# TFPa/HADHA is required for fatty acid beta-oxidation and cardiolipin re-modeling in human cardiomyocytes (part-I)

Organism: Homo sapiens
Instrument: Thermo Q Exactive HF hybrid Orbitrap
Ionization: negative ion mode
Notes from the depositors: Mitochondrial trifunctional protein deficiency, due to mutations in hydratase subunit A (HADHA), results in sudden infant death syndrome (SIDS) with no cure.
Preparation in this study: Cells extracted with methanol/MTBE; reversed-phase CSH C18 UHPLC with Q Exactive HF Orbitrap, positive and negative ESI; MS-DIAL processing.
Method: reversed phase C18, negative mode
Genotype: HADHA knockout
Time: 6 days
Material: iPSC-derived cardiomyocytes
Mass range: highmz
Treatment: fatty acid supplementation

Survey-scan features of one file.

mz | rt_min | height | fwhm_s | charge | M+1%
1422.0306 | 5.26 | 1.3e5 | 5 | 1 | 139
1472.2666 | 5.26 | 1.2e5 | 3 | 1 | 87
1638.1819 | 5.26 | 8.8e4 | 3 | 1 | 103
1247.8533 | 5.26 | 8.0e4 | 5 | 1 | 69
1585.2114 | 5.26 | 7.5e4 | 2 | - | -
1272.0454 | 5.26 | 7.3e4 | 2 | 1 | 40
1271.0415 | 5.26 | 5.3e4 | 3 | - | -
1568.1307 | 5.26 | 5.2e4 | 2 | - | -
1732.7292 | 5.26 | 4.8e4 | 2 | - | -
1589.1004 | 5.26 | 4.6e4 | 3 | - | -
1547.1111 | 5.26 | 4.1e4 | 3 | - | -
1318.0656 | 5.26 | 3.9e4 | 1 | 1 | 101
1523.0750 | 5.26 | 3.9e4 | 3 | - | -
1636.1860 | 5.26 | 3.7e4 | 2 | - | -
1279.9940 | 5.26 | 3.3e4 | 1 | - | -
1746.2299 | 5.26 | 1.9e4 | 2 | 2 | 131
1302.0347 | 5.26 | 1.7e4 | 2 | - | -
1497.1417 | 5.28 | 1.1e5 | 3 | - | -
1499.2922 | 5.28 | 8.0e4 | 4 | - | -
1497.8385 | 5.28 | 7.8e4 | 3 | 1 | 109
1505.1475 | 5.28 | 7.6e4 | 2 | - | -
1624.1494 | 5.28 | 5.4e4 | 3 | 1 | 119
1499.2478 | 5.28 | 5.1e4 | 2 | - | -
1651.1678 | 5.28 | 4.8e4 | 3 | 1 | 99
1272.8691 | 5.28 | 3.8e4 | 5 | 1 | 111
1320.8843 | 5.28 | 3.6e4 | 4 | - | -
1612.0860 | 5.28 | 2.9e4 | 2 | 1 | 71
1582.1176 | 5.28 | 2.7e4 | 4 | - | -
1569.1343 | 5.28 | 2.7e4 | 2 | - | -
1596.0241 | 5.28 | 2.0e4 | 2 | - | -
1678.2025 | 5.28 | 1.7e4 | 4 | - | -
1510.1588 | 5.29 | 1.1e5 | 2 | - | -
1362.9349 | 5.29 | 5.6e4 | 5 | 1 | 68
1550.1117 | 5.29 | 4.4e4 | 1 | 1 | 95
1614.0969 | 5.29 | 4.2e4 | 2 | 1 | 81
1322.0634 | 5.29 | 2.0e4 | 3 | 1 | 80
1344.9080 | 5.29 | 1.8e4 | 4 | - | -
1242.8044 | 5.29 | 1.8e4 | 1 | - | -
1587.1667 | 5.29 | 3.1e4 | 3 | - | -
1506.1537 | 5.30 | 2.9e4 | 1 | - | -
